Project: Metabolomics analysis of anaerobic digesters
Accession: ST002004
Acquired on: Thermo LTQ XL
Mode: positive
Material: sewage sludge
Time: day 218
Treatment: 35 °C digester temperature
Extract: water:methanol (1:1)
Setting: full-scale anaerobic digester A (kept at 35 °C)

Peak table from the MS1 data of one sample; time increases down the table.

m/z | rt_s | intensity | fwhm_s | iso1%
337.074 | 627 | 1.5e4 | 4 | -
499.185 | 628 | 3.2e5 | 5 | 13
546.193 | 628 | 1.9e5 | 5 | 21
240.106 | 628 | 8.2e4 | 8 | -
737.287 | 628 | 2.5e4 | 4 | -
563.148 | 628 | 1.7e4 | 5 | -
427.145 | 629 | 3.2e4 | 9 | -
254.157 | 629 | 1.1e4 | 5 | -
239.100 | 629 | 1.4e5 | 9 | -
521.167 | 629 | 7.6e4 | 7 | -
146.093 | 629 | 3.0e4 | 14 | -
386.073 | 629 | 3.0e4 | 8 | -
262.084 | 629 | 3.0e4 | 11 | -
240.999 | 629 | 1.9e4 | 7 | -
288.118 | 629 | 1.8e4 | 5 | -
366.055 | 629 | 1.2e4 | 5 | -
310.092 | 630 | 3.2e5 | 7 | -
568.176 | 630 | 1.5e5 | 6 | -
299.044 | 630 | 1.5e5 | 6 | 11
308.088 | 630 | 5.7e4 | 7 | -
543.149 | 631 | 8.9e4 | 7 | -
140.068 | 631 | 7.9e4 | 17 | -
261.092 | 631 | 5.6e4 | 15 | -
261.079 | 631 | 5.0e4 | 7 | -
308.086 | 631 | 4.9e4 | 6 | -
261.097 | 631 | 3.2e4 | 7 | -
308.080 | 631 | 3.1e4 | 7 | -
261.074 | 631 | 2.2e4 | 6 | -
595.196 | 631 | 2.0e4 | 10 | -
261.095 | 632 | 8.8e4 | 10 | -
625.153 | 632 | 3.8e4 | 5 | -
310.099 | 632 | 3.6e4 | 18 | -
65.012 | 632 | 1.7e4 | 7 | -
460.118 | 633 | 2.4e4 | 16 | 71
308.112 | 633 | 2.0e4 | 5 | -
447.076 | 634 | 2.2e5 | 12 | 12
347.032 | 634 | 5.4e4 | 17 | -
590.158 | 634 | 3.2e4 | 14 | -
381.047 | 634 | 3.1e4 | 10 | -
369.014 | 634 | 3.0e4 | 25 | -
239.114 | 635 | 7.5e4 | 16 | -
331.081 | 635 | 7.2e4 | 9 | -
121.974 | 635 | 1.5e4 | 9 | -
529.078 | 636 | 8.9e4 | 14 | -
371.079 | 636 | 1.8e4 | 7 | -
82.026 | 636 | 9.0e4 | 17 | -
105.005 | 636 | 2.5e4 | 19 | -
105.001 | 636 | 1.8e4 | 7 | -
186.986 | 637 | 4.1e4 | 12 | -
542.122 | 637 | 2.6e4 | 6 | -
194.738 | 637 | 1.6e4 | 62 | -
367.068 | 638 | 2.3e4 | 16 | -
268.992 | 639 | 9.5e4 | 20 | -
269.004 | 639 | 8.3e4 | 23 | -
134.018 | 639 | 4.1e4 | 14 | -
351.008 | 639 | 2.5e4 | 17 | -
216.022 | 639 | 1.7e4 | 10 | -
164.948 | 639 | 1.7e4 | 9 | -
80.948 | 640 | 1.3e5 | 13 | -
188.999 | 640 | 6.3e4 | 22 | -
611.081 | 640 | 4.4e4 | 16 | -
186.974 | 640 | 2.1e4 | 4 | -
186.978 | 640 | 2.0e4 | 8 | -
142.938 | 640 | 1.8e4 | 5 | -
268.975 | 640 | 1.7e4 | 7 | -
146.018 | 641 | 2.9e5 | 27 | -
66.150 | 641 | 1.9e4 | 51 | -
99.360 | 641 | 1.5e4 | 22 | -
104.973 | 641 | 1.3e4 | 8 | -
104.961 | 642 | 7.4e4 | 10 | -
516.010 | 642 | 5.5e4 | 18 | -
598.013 | 642 | 2.4e4 | 17 | -
172.979 | 642 | 1.6e4 | 8 | -
105.026 | 642 | 1.0e4 | 11 | -
366.076 | 642 | 4.8e4 | 6 | -
105.007 | 642 | 3.3e4 | 11 | -
254.983 | 642 | 3.1e4 | 27 | -
298.025 | 642 | 3.0e4 | 8 | -
693.086 | 642 | 3.0e4 | 12 | -
495.087 | 642 | 2.7e4 | 33 | -
104.986 | 643 | 5.7e4 | 15 | -
186.987 | 643 | 5.0e4 | 25 | -
268.987 | 643 | 3.0e4 | 15 | -
186.975 | 643 | 2.5e4 | 17 | -
104.975 | 643 | 2.1e4 | 9 | -
679.014 | 644 | 4.1e4 | 19 | -
90.976 | 644 | 2.1e4 | 17 | -
82.945 | 645 | 3.4e4 | 25 | -
122.964 | 645 | 3.0e4 | 10 | -
164.128 | 645 | 2.1e4 | 10 | -
434.007 | 646 | 6.3e4 | 19 | -
271.002 | 646 | 6.0e4 | 26 | -
292.959 | 646 | 3.6e4 | 32 | -
65.012 | 646 | 2.6e4 | 17 | -
268.984 | 646 | 2.4e4 | 27 | -
187.998 | 647 | 3.5e5 | 27 | -
105.023 | 647 | 8.0e4 | 12 | -
269.006 | 647 | 6.4e4 | 20 | -
246.951 | 647 | 4.5e4 | 12 | -
508.990 | 647 | 2.8e4 | 17 | -
114.091 | 647 | 2.0e4 | 8 | -
204.967 | 647 | 1.9e4 | 10 | -
284.972 | 648 | 1.9e5 | 54 | 11
186.999 | 648 | 1.4e5 | 27 | 15
597.010 | 648 | 1.2e5 | 16 | -
104.982 | 648 | 3.7e4 | 16 | -
105.002 | 648 | 2.8e4 | 14 | -
269.126 | 648 | 1.6e4 | 17 | -
515.006 | 649 | 2.8e5 | 21 | -
287.116 | 649 | 1.2e5 | 12 | -
244.954 | 649 | 9.3e4 | 39 | -
268.990 | 649 | 6.5e4 | 8 | -
408.960 | 649 | 3.1e4 | 14 | -
164.947 | 649 | 2.1e4 | 10 | -
435.009 | 649 | 1.9e4 | 17 | -
353.006 | 649 | 2.4e4 | 18 | -
374.963 | 649 | 1.9e4 | 18 | -
226.988 | 650 | 5.3e4 | 37 | -
105.007 | 650 | 4.6e4 | 7 | -
597.174 | 650 | 3.7e4 | 10 | -
448.978 | 650 | 2.9e4 | 32 | -
61.310 | 650 | 2.1e4 | 27 | -
187.032 | 650 | 2.1e4 | 8 | -
186.999 | 651 | 1.3e5 | 16 | 15
268.975 | 651 | 2.3e4 | 23 | -
106.996 | 652 | 4.3e4 | 25 | -
186.975 | 652 | 2.0e4 | 27 | -
93.809 | 652 | 1.8e4 | 21 | -
173.788 | 652 | 1.6e4 | 20 | -
414.077 | 653 | 3.1e4 | 17 | -
330.059 | 653 | 2.8e4 | 25 | -
134.117 | 653 | 2.6e4 | 21 | -
62.981 | 653 | 2.0e4 | 27 | -
164.920 | 654 | 2.2e5 | 11 | -
246.923 | 654 | 1.3e5 | 10 | -
328.926 | 654 | 8.0e4 | 13 | -
366.975 | 654 | 7.1e4 | 39 | -
62.060 | 654 | 5.4e4 | 15 | -
166.016 | 654 | 5.2e4 | 17 | -
308.089 | 654 | 4.7e4 | 10 | -
105.000 | 654 | 3.1e4 | 11 | -
426.987 | 654 | 3.1e4 | 41 | -
658.091 | 654 | 3.0e4 | 34 | -
104.985 | 654 | 3.0e4 | 7 | -
320.094 | 654 | 2.0e4 | 26 | -
183.965 | 654 | 1.8e4 | 10 | -
679.178 | 654 | 1.4e4 | 14 | -
577.089 | 654 | 1.3e4 | 11 | -
142.938 | 655 | 2.4e5 | 13 | -
492.933 | 655 | 3.7e4 | 9 | -
408.960 | 655 | 2.3e4 | 3 | -
331.081 | 656 | 9.8e4 | 36 | -
258.131 | 656 | 9.6e4 | 10 | -
64.008 | 656 | 2.6e4 | 21 | -
186.958 | 656 | 2.1e4 | 23 | -
308.088 | 657 | 8.3e4 | 13 | -
162.950 | 657 | 5.0e4 | 37 | -
410.929 | 657 | 3.7e4 | 12 | -
128.953 | 657 | 3.6e4 | 46 | -
187.005 | 657 | 2.8e4 | 19 | -
164.029 | 657 | 2.0e4 | 44 | -
268.979 | 657 | 2.0e4 | 10 | -
120.003 | 657 | 1.3e4 | 8 | -
332.074 | 658 | 6.3e4 | 44 | -
392.095 | 658 | 2.6e4 | 41 | -
494.083 | 659 | 1.9e5 | 23 | -
484.124 | 659 | 2.9e4 | 18 | -
535.085 | 659 | 2.3e4 | 10 | -
453.584 | 659 | 2.1e4 | 8 | -
147.022 | 659 | 1.4e4 | 9 | -
104.990 | 660 | 2.6e5 | 8 | -
308.086 | 660 | 7.2e4 | 7 | -
391.103 | 660 | 3.6e4 | 37 | -
586.181 | 660 | 3.4e4 | 21 | -
268.102 | 660 | 2.4e4 | 12 | -
106.996 | 660 | 2.4e4 | 7 | -
131.162 | 660 | 1.9e4 | 13 | -
496.079 | 660 | 1.7e4 | 11 | -
408.961 | 660 | 1.6e4 | 6 | -
344.984 | 661 | 9.3e4 | 51 | -
288.117 | 661 | 2.5e4 | 31 | -
606.627 | 661 | 2.5e4 | 11 | -
269.101 | 661 | 1.4e4 | 8 | -
326.066 | 663 | 4.7e4 | 8 | -
392.096 | 663 | 2.4e4 | 9 | -
121.974 | 663 | 2.4e4 | 30 | -
262.981 | 663 | 1.0e5 | 69 | -
483.622 | 663 | 8.5e4 | 9 | -
82.026 | 663 | 6.0e4 | 18 | -
576.086 | 663 | 5.9e4 | 29 | -
594.207 | 663 | 5.8e4 | 8 | -
371.079 | 663 | 3.9e4 | 14 | -
444.130 | 663 | 2.6e4 | 9 | 70
388.037 | 663 | 2.5e4 | 15 | -
491.609 | 663 | 1.7e4 | 17 | -
460.622 | 663 | 1.6e4 | 4 | -
80.948 | 664 | 1.1e5 | 36 | -
413.084 | 664 | 5.5e4 | 18 | -
104.976 | 664 | 4.5e4 | 10 | -
325.073 | 664 | 4.2e4 | 23 | -
82.945 | 664 | 3.7e4 | 20 | -
451.651 | 664 | 2.8e4 | 12 | 68
428.054 | 664 | 2.2e4 | 24 | -
187.007 | 664 | 1.5e4 | 6 | -
568.174 | 664 | 1.3e4 | 6 | -
308.253 | 664 | 1.3e4 | 31 | -
105.005 | 665 | 3.0e4 | 10 | -
419.276 | 665 | 2.4e4 | 16 | -
565.624 | 665 | 2.2e4 | 13 | -
120.102 | 665 | 1.8e4 | 10 | -
107.966 | 665 | 1.7e4 | 14 | -
202.969 | 666 | 3.0e5 | 75 | 3
450.649 | 666 | 1.4e5 | 12 | 32
452.634 | 666 | 9.6e4 | 14 | 47
463.626 | 666 | 8.6e4 | 10 | 45
615.184 | 666 | 8.3e4 | 8 | 32
597.172 | 666 | 5.5e4 | 11 | 24
268.097 | 666 | 4.8e4 | 8 | -
443.628 | 666 | 4.7e4 | 6 | -
165.109 | 666 | 4.5e4 | 29 | -
453.082 | 666 | 3.9e4 | 17 | -
311.095 | 666 | 3.8e4 | 13 | -
451.647 | 666 | 3.7e4 | 25 | -
326.068 | 666 | 3.7e4 | 15 | -
524.622 | 666 | 3.5e4 | 21 | -
326.957 | 666 | 2.7e4 | 32 | -
458.637 | 666 | 2.0e4 | 16 | -
413.078 | 666 | 2.0e4 | 10 | -
586.683 | 666 | 1.9e4 | 10 | -
90.976 | 666 | 1.7e4 | 10 | -
90.055 | 666 | 1.5e4 | 9 | -
268.978 | 666 | 1.2e4 | 5 | -
471.613 | 667 | 1.9e4 | 9 | -
454.134 | 667 | 1.5e4 | 6 | -
186.978 | 667 | 1.5e4 | 8 | -
186.992 | 668 | 6.3e4 | 10 | -
374.962 | 668 | 1.2e4 | 10 | -
124.087 | 670 | 1.4e4 | 24 | -
64.019 | 670 | 1.1e4 | 5 | -
266.157 | 670 | 2.2e4 | 11 | -
64.023 | 670 | 1.6e4 | 11 | -
146.093 | 670 | 1.3e4 | 14 | -
594.206 | 671 | 7.1e4 | 5 | -
164.107 | 671 | 4.2e4 | 3 | -
285.974 | 671 | 1.5e4 | 17 | -
286.106 | 672 | 3.8e4 | 18 | -
308.084 | 672 | 2.5e4 | 8 | -
170.128 | 673 | 1.4e4 | 19 | -
241.101 | 673 | 1.3e4 | 16 | -
104.995 | 674 | 1.0e5 | 12 | -
64.017 | 674 | 6.2e4 | 6 | -
64.017 | 674 | 2.9e4 | 7 | -
269.100 | 674 | 1.9e4 | 8 | -
214.084 | 675 | 1.2e4 | 15 | -
330.062 | 676 | 1.3e4 | 10 | -
73.707 | 676 | 1.1e4 | 13 | -
222.151 | 676 | 9.9e3 | 5 | -
187.069 | 676 | 8.6e3 | 5 | -
222.005 | 677 | 2.9e4 | 33 | -
104.103 | 677 | 1.9e4 | 9 | -
165.010 | 677 | 8.6e3 | 7 | -
180.978 | 677 | 8.6e4 | 102 | -
368.051 | 677 | 2.3e4 | 6 | -
308.112 | 677 | 2.3e4 | 25 | -
308.080 | 677 | 2.2e4 | 32 | -
365.073 | 677 | 1.8e4 | 17 | -
213.090 | 677 | 1.5e4 | 20 | -
360.958 | 677 | 1.5e4 | 7 | -
262.091 | 677 | 1.4e4 | 9 | -
508.989 | 677 | 9.7e3 | 9 | -
425.175 | 677 | 9.5e3 | 9 | -
308.090 | 678 | 7.3e4 | 18 | -
389.213 | 678 | 3.5e4 | 26 | -
104.976 | 678 | 1.7e4 | 7 | -
64.008 | 678 | 1.2e4 | 6 | -
308.103 | 679 | 6.6e4 | 25 | -
186.991 | 679 | 4.1e4 | 8 | -
82.026 | 679 | 3.4e4 | 10 | -
64.030 | 679 | 1.6e4 | 19 | -
199.039 | 679 | 1.3e4 | 29 | -
207.159 | 679 | 1.2e4 | 5 | -
82.945 | 681 | 1.8e4 | 31 | -
158.012 | 681 | 1.2e4 | 11 | -
106.045 | 681 | 1.0e4 | 9 | -
366.054 | 682 | 4.3e4 | 36 | -
106.996 | 682 | 1.4e4 | 4 | -
307.939 | 682 | 9.8e3 | 21 | -
186.992 | 683 | 3.9e4 | 13 | -
331.076 | 683 | 1.8e4 | 8 | -
82.026 | 684 | 3.0e4 | 24 | -
289.110 | 684 | 1.5e4 | 8 | -
286.254 | 684 | 8.9e3 | 10 | -
428.054 | 685 | 2.5e4 | 41 | -
105.023 | 685 | 1.9e4 | 15 | -
610.178 | 686 | 1.7e4 | 4 | -
62.060 | 686 | 1.2e4 | 6 | -
80.948 | 687 | 5.5e4 | 11 | -
286.106 | 687 | 5.3e4 | 24 | -
286.122 | 687 | 5.1e4 | 24 | -
268.102 | 687 | 3.0e4 | 26 | -
240.999 | 688 | 3.0e4 | 107 | -
96.922 | 688 | 2.6e4 | 5 | -
269.101 | 688 | 2.0e4 | 23 | -
278.920 | 688 | 1.5e4 | 18 | -
77.071 | 688 | 9.4e3 | 18 | -
279.159 | 689 | 1.7e4 | 32 | -
165.109 | 690 | 5.0e4 | 14 | -
277.062 | 690 | 2.3e4 | 15 | -
330.059 | 690 | 1.6e4 | 11 | -
193.143 | 690 | 1.2e4 | 9 | -
289.113 | 691 | 2.4e4 | 5 | -
121.969 | 691 | 1.2e4 | 27 | -
391.284 | 691 | 1.0e4 | 20 | -
242.961 | 691 | 9.5e3 | 11 | -
262.091 | 691 | 8.6e3 | 10 | -
148.060 | 691 | 9.8e4 | 17 | -
140.001 | 691 | 3.9e4 | 9 | -
324.061 | 691 | 1.4e4 | 13 | -
453.633 | 691 | 1.2e4 | 11 | -
288.117 | 692 | 4.5e4 | 33 | -
419.276 | 692 | 2.2e4 | 17 | -
65.012 | 692 | 1.5e4 | 14 | -
261.144 | 692 | 1.4e4 | 11 | -
158.012 | 692 | 1.1e4 | 9 | -
330.065 | 692 | 9.6e3 | 8 | -
311.095 | 693 | 2.4e4 | 53 | -
325.072 | 694 | 9.0e4 | 17 | -
596.201 | 694 | 1.7e4 | 5 | -
384.025 | 695 | 8.9e3 | 12 | -
146.093 | 696 | 1.2e4 | 28 | -
216.063 | 697 | 1.8e4 | 9 | -
406.072 | 698 | 5.0e4 | 26 | -
345.169 | 699 | 2.7e4 | 9 | -
106.971 | 699 | 1.8e4 | 10 | -
594.701 | 699 | 1.5e4 | 11 | -
392.095 | 699 | 1.2e4 | 4 | -
165.109 | 699 | 7.3e4 | 11 | -
218.943 | 699 | 5.4e4 | 42 | -
285.973 | 699 | 1.6e4 | 114 | -
180.987 | 700 | 3.9e4 | 33 | -
451.648 | 700 | 3.2e4 | 11 | -
553.206 | 700 | 1.2e4 | 11 | -
176.102 | 700 | 1.0e4 | 5 | -
596.202 | 701 | 1.6e4 | 11 | -
327.070 | 701 | 1.5e4 | 18 | -
463.303 | 701 | 1.3e4 | 10 | -
595.210 | 701 | 1.0e4 | 6 | -
593.703 | 702 | 3.0e4 | 28 | -
360.958 | 702 | 2.0e4 | 51 | -
278.921 | 702 | 1.8e4 | 4 | -
743.742 | 702 | 9.3e3 | 4 | -
736.255 | 702 | 8.9e3 | 4 | -
96.921 | 703 | 4.0e4 | 21 | -
266.157 | 703 | 1.4e4 | 39 | -
288.121 | 703 | 1.4e4 | 7 | -
452.148 | 703 | 1.4e4 | 20 | -
64.018 | 704 | 1.0e4 | 7 | -
326.067 | 705 | 1.1e5 | 21 | -
81.987 | 705 | 5.2e4 | 71 | -
268.098 | 705 | 4.8e4 | 23 | -
382.028 | 705 | 1.8e4 | 27 | -
104.070 | 705 | 1.4e4 | 7 | -
220.941 | 705 | 1.0e4 | 10 | -
594.204 | 706 | 7.6e4 | 44 | -
217.061 | 706 | 6.6e4 | 13 | -
451.149 | 706 | 5.6e4 | 44 | -
122.964 | 706 | 3.5e4 | 23 | -
212.106 | 706 | 3.0e4 | 12 | -
611.171 | 706 | 2.9e4 | 40 | -
138.938 | 706 | 2.6e4 | 37 | -
308.080 | 706 | 1.6e4 | 19 | -
460.135 | 706 | 1.5e4 | 5 | -
452.635 | 706 | 1.4e4 | 15 | -
193.142 | 706 | 1.2e4 | 11 | -
162.950 | 706 | 1.2e4 | 11 | -
347.055 | 706 | 1.1e4 | 10 | -
203.972 | 706 | 8.9e3 | 18 | -
158.996 | 706 | 2.1e4 | 46 | -
286.099 | 706 | 2.0e4 | 31 | -
368.051 | 706 | 1.4e4 | 32 | -
64.008 | 706 | 1.1e4 | 23 | -
308.102 | 707 | 6.5e4 | 5 | -
602.187 | 707 | 1.9e4 | 14 | -
239.043 | 707 | 1.7e4 | 8 | -
308.111 | 707 | 1.5e4 | 15 | -
286.090 | 707 | 1.1e4 | 7 | -
609.175 | 708 | 9.5e4 | 69 | -
344.984 | 708 | 2.7e4 | 15 | -
300.946 | 708 | 1.9e4 | 40 | -
114.091 | 708 | 1.8e4 | 26 | -
99.091 | 708 | 1.5e4 | 6 | -
270.094 | 708 | 1.4e4 | 7 | -
735.756 | 708 | 1.1e4 | 11 | -
341.023 | 708 | 9.1e3 | 4 | -
346.051 | 709 | 6.8e4 | 52 | -
286.107 | 709 | 6.2e4 | 32 | -
308.089 | 709 | 4.2e4 | 14 | -
122.964 | 709 | 3.7e4 | 56 | -
233.035 | 709 | 3.7e4 | 14 | -
80.947 | 709 | 3.1e4 | 4 | -
